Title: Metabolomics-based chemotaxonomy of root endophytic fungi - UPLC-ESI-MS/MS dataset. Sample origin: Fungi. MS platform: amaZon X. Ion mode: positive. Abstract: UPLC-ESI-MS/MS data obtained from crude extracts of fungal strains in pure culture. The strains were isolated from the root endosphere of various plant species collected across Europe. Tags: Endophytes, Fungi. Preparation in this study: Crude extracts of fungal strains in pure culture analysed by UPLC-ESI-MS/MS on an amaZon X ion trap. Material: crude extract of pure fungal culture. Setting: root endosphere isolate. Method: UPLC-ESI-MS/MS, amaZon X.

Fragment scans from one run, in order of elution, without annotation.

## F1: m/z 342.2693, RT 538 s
(184.170, 306)
(186.230, 999)
(187.241, 119)
(200.148, 922)
(201.135, 129)
(202.238, 113)
(240.178, 35)
(323.141, 39)
(340.349, 685)

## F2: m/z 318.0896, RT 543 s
(102.130, 33)
(120.123, 78)
(252.263, 36)
(264.259, 45)
(265.218, 59)
(270.309, 79)
(272.306, 43)
(282.248, 631)
(283.227, 160)
(300.246, 999)
(301.262, 181)

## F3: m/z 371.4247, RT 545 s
(186.231, 44)
(216.178, 32)
(259.065, 49)
(268.255, 999)
(269.214, 132)
(282.928, 45)
(312.166, 58)
(327.178, 39)
(334.195, 38)
(334.360, 30)
(346.852, 41)
(347.715, 96)
(352.215, 223)
(353.214, 68)
(354.066, 46)
(354.302, 72)

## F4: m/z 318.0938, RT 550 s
(102.123, 37)
(106.069, 33)
(120.057, 35)
(171.002, 55)
(195.022, 39)
(216.903, 37)
(217.089, 38)
(249.009, 35)
(265.191, 106)
(270.249, 86)
(271.067, 30)
(271.302, 33)
(271.929, 34)
(282.185, 444)
(283.299, 59)
(289.046, 68)
(298.263, 98)
(299.105, 62)
(300.239, 999)
(301.150, 77)
(307.106, 36)

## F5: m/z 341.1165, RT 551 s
(137.049, 68)
(155.160, 271)
(184.113, 88)
(186.211, 977)
(198.137, 59)
(200.193, 999)
(201.164, 155)
(282.244, 88)
(296.021, 30)
(299.010, 53)
(303.060, 30)
(321.106, 54)
(322.338, 42)

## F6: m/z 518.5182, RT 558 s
(184.015, 251)
(500.273, 999)
(501.260, 386)
(502.266, 69)

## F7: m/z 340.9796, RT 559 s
(155.121, 999)
(156.098, 107)
(186.228, 765)
(187.242, 76)
(200.138, 193)
(297.100, 32)
(321.236, 65)
(324.974, 38)

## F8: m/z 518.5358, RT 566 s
(184.073, 336)
(239.161, 64)
(352.058, 83)
(353.030, 63)
(365.361, 87)
(380.266, 69)
(387.995, 75)
(412.254, 72)
(414.116, 82)
(430.244, 77)
(453.292, 111)
(457.236, 64)
(457.875, 67)
(458.252, 77)
(471.026, 132)
(476.139, 90)
(481.203, 133)
(482.231, 77)
(483.232, 73)
(484.192, 208)
(491.443, 84)
(493.658, 64)
(499.279, 530)
(500.285, 990)
(501.290, 560)
(502.252, 999)
(503.320, 65)
(507.775, 74)

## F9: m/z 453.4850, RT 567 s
(175.094, 999)
(176.089, 145)
(199.143, 252)
(233.128, 136)
(242.022, 166)
(281.229, 182)
(297.242, 170)
(310.082, 173)
(311.257, 155)
(338.090, 153)
(373.231, 291)
(375.196, 242)
(383.254, 259)
(389.250, 200)
(391.208, 577)
(393.041, 210)
(396.199, 215)
(405.965, 137)
(407.262, 140)
(408.290, 179)
(409.101, 190)
(412.137, 163)
(419.221, 232)
(434.289, 329)
(435.225, 781)
(435.496, 139)
(436.145, 342)
(437.214, 381)

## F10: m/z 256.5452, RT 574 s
(125.147, 517)
(127.052, 122)
(130.146, 158)
(148.990, 165)
(168.143, 48)
(173.115, 445)
(176.865, 175)
(180.987, 42)
(183.147, 358)
(186.116, 373)
(197.053, 258)
(198.240, 213)
(206.803, 90)
(210.146, 149)
(213.147, 594)
(213.986, 64)
(215.051, 88)
(219.085, 341)
(227.115, 193)
(233.834, 188)
(237.151, 999)
(238.049, 287)
(238.293, 214)
(240.022, 140)
(251.780, 138)
(254.803, 111)

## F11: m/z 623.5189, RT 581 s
(255.179, 37)
(295.084, 95)
(351.098, 226)
(369.113, 423)
(370.204, 43)
(405.235, 46)
(423.168, 999)
(424.248, 161)
(425.163, 132)
(441.131, 169)
(477.147, 257)
(478.157, 90)
(495.200, 216)
(496.261, 94)
(551.157, 717)
(552.104, 191)
(553.049, 94)
(555.897, 32)
(569.191, 622)
(570.138, 152)
(602.843, 51)
(612.960, 46)

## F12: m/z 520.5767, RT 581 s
(184.021, 999)
(185.071, 68)
(502.311, 868)
(503.295, 217)
